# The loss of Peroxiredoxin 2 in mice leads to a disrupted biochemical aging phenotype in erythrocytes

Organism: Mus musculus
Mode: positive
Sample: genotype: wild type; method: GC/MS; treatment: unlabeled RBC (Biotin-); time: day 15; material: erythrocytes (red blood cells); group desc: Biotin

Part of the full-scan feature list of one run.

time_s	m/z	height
513	206.2	6.0e4
514	76.1	6.0e4
514	281.0	1.4e5
515	84.2	6.2e4
515	193.1	7.3e4
515	86.2	6.2e4
516	209.2	9.8e4
516	72.6	1.4e5
518	146.6	1.3e5
519	149.2	8.0e4
519	191.1	7.2e4
520	66.0	8.5e4
520	69.0	7.9e4
520	209.2	9.8e4
520	134.2	6.3e4
520	300.1	6.0e4
520	217.1	1.7e5
520	369.2	1.5e5
520	133.1	1.3e5
520	299.1	1.2e5
521	211.1	2.2e5
521	210.3	1.1e5
521	225.1	1.0e5
521	72.1	1.0e5
521	96.1	8.9e4
521	135.2	6.0e4
521	146.2	7.7e4
522	212.3	1.8e5
522	124.3	6.1e4
522	76.9	8.7e4
522	86.1	8.3e4
523	206.4	1.1e5
523	282.0	7.1e4
523	188.3	6.6e4
524	267.2	6.6e4
524	146.1	9.5e4
524	132.7	6.9e4
524	221.2	8.2e4
526	281.1	1.1e5
526	59.0	1.0e5
526	355.2	8.5e4
526	221.1	8.5e4
526	267.0	7.5e4
526	282.1	6.1e4
527	209.1	8.3e4
528	100.2	6.8e4
528	102.1	7.6e4
528	74.0	1.6e5
528	204.2	8.0e4
528	117.2	6.5e4
528	115.1	7.6e4
529	69.1	9.7e4
529	191.1	8.0e4
530	217.7	6.0e4
530	230.2	2.4e5
530	218.2	2.2e5
530	84.1	2.0e5
530	148.1	1.9e5
530	129.1	1.8e5
530	100.0	1.7e5
530	56.1	1.6e5
530	149.1	1.6e5
530	348.2	1.2e5
530	243.7	1.0e5
530	204.2	9.6e4
530	132.1	8.7e4
530	155.1	8.6e4
530	115.1	8.4e4
530	58.1	7.9e4
530	205.5	7.8e4
530	55.0	7.4e4
530	363.3	7.0e4
530	139.9	6.1e4
530	127.3	1.6e5
530	131.1	1.1e5
530	229.5	1.0e5
530	59.1	9.7e4
530	258.1	8.5e4
530	113.1	8.3e4
530	76.1	6.6e4
530	215.2	6.1e4
530	221.1	1.7e5
530	77.1	1.6e5
530	96.0	7.9e4
531	281.1	2.0e5
531	192.9	9.9e4
531	86.2	8.7e4
532	257.2	7.1e4
533	188.2	1.5e5
533	72.3	1.5e5
533	216.1	6.8e4
533	76.1	6.7e4
534	191.1	9.2e4
534	192.2	8.8e4
534	221.2	6.8e4
535	355.1	8.6e4
535	133.1	7.8e4
535	280.7	6.7e4
536	190.7	6.4e4
539	148.0	7.0e4
539	74.1	6.3e4
539	206.0	6.1e4
539	145.8	6.0e4
540	280.8	7.8e4
540	211.2	8.4e4
541	133.2	7.2e4
541	209.2	1.0e5
541	146.2	7.6e4
542	191.1	7.7e4
542	149.1	6.6e4
543	69.0	7.9e4
545	117.1	8.9e4
545	129.2	7.7e4
545	72.2	8.4e4
545	299.2	1.8e5
546	206.7	1.8e5
546	191.1	8.3e4
546	132.9	6.7e4
547	283.2	6.2e4
547	281.2	1.2e5
548	76.1	6.7e4
549	74.4	6.6e4
549	193.0	8.6e4
549	86.1	8.0e4
549	149.1	5.9e4
550	133.1	6.1e4
550	148.1	7.6e4
550	188.2	6.0e4
550	116.1	8.8e4
550	281.2	8.9e4
552	146.4	9.4e4
552	206.5	9.9e4
553	341.1	8.8e4
553	341.5	1.2e5
554	77.3	8.0e4
557	96.0	8.3e4
557	205.9	6.7e4
557	86.2	6.0e4
558	103.3	1.2e5
558	134.1	6.8e4
558	90.2	2.6e5
558	133.2	2.5e5
558	65.0	1.7e5
558	71.1	1.7e5
558	55.1	1.5e5
558	119.1	1.2e5
558	79.1	1.2e5
558	70.0	7.7e4
558	106.1	6.2e4
558	77.0	2.2e5
558	104.1	1.8e5
558	57.1	1.8e5
558	78.1	1.6e5
558	56.1	1.0e5
558	103.0	8.2e4
558	85.2	6.7e4
558	118.3	6.7e4
558	148.1	9.5e4
558	117.1	7.8e4
558	115.0	6.4e4
558	132.6	6.2e4
560	281.1	1.2e5
561	205.1	1.2e5
561	115.0	1.1e5
561	204.3	9.4e4
561	146.3	9.3e4
561	149.2	8.9e4
561	141.0	8.1e4
561	76.2	7.9e4
561	274.6	6.6e4
561	163.2	6.4e4
561	275.9	2.6e5
561	261.2	2.1e5
561	189.1	2.0e5
561	145.2	1.8e5
561	291.2	1.7e5
561	55.1	1.2e5
561	161.2	1.2e5
561	275.4	1.2e5
561	105.1	1.1e5
561	91.1	1.1e5
561	128.1	1.0e5
561	177.0	9.9e4
561	291.8	9.8e4
561	219.1	9.6e4
561	280.3	9.0e4
561	191.1	8.8e4
561	133.1	8.4e4
561	131.1	8.2e4
561	118.8	7.9e4
561	119.3	7.7e4
561	130.1	7.6e4
561	262.4	7.5e4
561	193.1	7.1e4
561	290.1	6.3e4
561	71.1	6.3e4
561	116.2	6.2e4
561	132.0	6.2e4
562	165.2	2.2e5
562	77.1	1.3e5
562	203.5	1.1e5
562	129.1	9.6e4
562	69.1	8.4e4
562	144.4	8.2e4
562	96.1	7.1e4
562	162.0	6.9e4
562	61.1	6.5e4
562	142.4	6.1e4
562	209.1	8.3e4
562	148.2	6.1e4
564	149.0	7.8e4
565	191.1	6.5e4
565	156.2	1.2e5
565	205.1	7.4e4
565	84.1	1.3e5
565	206.2	9.4e4
566	85.8	8.3e4
566	86.1	9.4e4
567	77.0	1.1e5
567	148.0	6.5e4
568	72.5	1.4e5
568	146.5	1.3e5
568	217.2	1.8e5
568	128.1	1.5e5
568	128.9	7.8e4
568	259.7	1.2e5
568	149.1	7.5e4
568	129.3	7.3e4
568	99.9	6.0e4
569	76.2	7.5e4
569	191.2	6.7e4
569	96.2	7.7e4
570	86.2	9.5e4
571	281.2	8.2e4
571	299.0	7.8e4
572	76.6	8.1e4
572	72.5	1.2e5
573	193.2	7.7e4
574	206.4	8.5e4
574	72.1	2.6e5
574	226.2	2.3e5
574	155.1	2.2e5
574	191.1	1.5e5
574	319.3	1.4e5
574	217.2	1.4e5
574	218.1	1.2e5
574	146.0	1.0e5
574	230.2	1.0e5
574	329.1	9.7e4
574	71.1	9.5e4
574	127.2	8.3e4
574	132.1	8.2e4
574	345.3	8.1e4
574	76.1	7.8e4
574	70.1	7.0e4
574	113.2	7.0e4
574	126.2	2.7e5
574	211.2	2.4e5
574	131.1	2.3e5
574	202.2	1.8e5
574	133.2	1.7e5
574	100.2	1.5e5
574	59.1	1.4e5
574	301.1	1.3e5
574	139.2	1.2e5
574	145.3	1.1e5
574	215.2	1.1e5
574	200.3	1.0e5
574	154.2	9.1e4
574	201.3	7.8e4
574	212.2	7.3e4
575	133.0	1.6e5
575	154.8	1.1e5
577	149.0	6.1e4
578	96.3	8.0e4
578	65.8	7.4e4
580	190.9	6.1e4
581	206.5	1.7e5
581	148.2	7.1e4
582	146.9	2.5e5
583	243.3	2.8e5
583	89.1	2.3e5
583	268.1	2.3e5
583	257.3	2.1e5
583	99.1	2.1e5
583	111.2	1.6e5
583	244.3	1.4e5
583	96.3	1.3e5
583	86.2	1.2e5
583	171.1	1.2e5
583	266.1	1.1e5
583	54.0	1.1e5
583	100.2	1.0e5
583	94.2	9.8e4
583	199.5	7.0e4
583	120.1	6.9e4
583	157.3	6.8e4
583	173.2	6.7e4
583	66.0	6.5e4
584	143.2	2.7e5
584	84.1	2.6e5
584	97.1	2.6e5
584	59.1	2.6e5
584	159.1	2.4e5
584	105.1	2.1e5
584	58.1	1.9e5
584	187.2	1.8e5
584	286.3	1.8e5
584	142.4	1.5e5
584	109.2	1.3e5
584	68.1	1.3e5
584	60.0	1.3e5
584	114.3	1.2e5
584	134.2	1.2e5
584	91.1	1.1e5
584	79.1	1.1e5
584	87.1	1.0e5
584	156.9	1.0e5
584	267.0	9.7e4
584	110.1	9.4e4
584	82.2	9.2e4
584	88.1	9.0e4
584	53.0	8.7e4
584	107.1	8.1e4
584	106.2	7.6e4
584	112.1	7.5e4
584	126.3	6.8e4
584	123.4	6.5e4
584	96.0	1.5e5
584	89.0	1.5e5
584	85.1	1.4e5
584	191.2	8.7e4
585	208.2	1.5e5
585	209.1	9.5e4
585	145.7	7.1e4
585	315.1	2.0e5
585	103.2	1.9e5
585	387.1	1.6e5
585	256.2	1.2e5
585	206.4	9.9e4
585	341.1	9.3e4
585	283.1	8.0e4
585	356.5	7.6e4
585	225.3	7.3e4
585	373.3	7.1e4
585	388.1	7.0e4
585	370.3	6.6e4
585	211.0	2.4e5
585	103.0	2.2e5
585	133.2	2.1e5
585	298.2	2.0e5
585	101.1	1.6e5
585	241.2	1.5e5
585	356.2	1.5e5
585	218.2	1.2e5
585	445.2	8.9e4
585	387.4	8.8e4
585	193.2	6.9e4
585	315.4	9.6e4
585	328.3	6.3e4
586	281.1	1.0e5
589	221.1	8.0e4
589	148.2	9.4e4
589	209.2	1.0e5
590	119.2	7.9e4
590	331.0	2.8e5
590	269.1	1.8e5
590	332.0	1.1e5
590	96.0	7.8e4
590	191.2	6.8e4
590	195.2	1.1e5
590	346.1	8.1e4
590	267.3	7.1e4
590	158.7	6.5e4
591	154.1	1.5e5
591	131.1	1.0e5
591	149.1	1.0e5
591	203.2	9.1e4
591	255.2	8.9e4
591	145.3	8.7e4
591	99.9	8.3e4
591	126.1	7.4e4
591	132.1	7.3e4
591	91.1	7.2e4
591	59.2	7.0e4
591	227.2	6.7e4
591	130.2	6.7e4
591	245.2	2.3e5
591	154.7	1.2e5
591	128.1	9.5e4
591	188.3	7.7e4
591	139.0	6.0e4
591	299.1	1.7e5
591	133.0	9.8e4
591	146.2	8.2e4
591	369.3	6.8e4
591	129.2	6.1e4
591	387.3	9.3e4
591	211.2	8.9e4
591	206.1	6.1e4
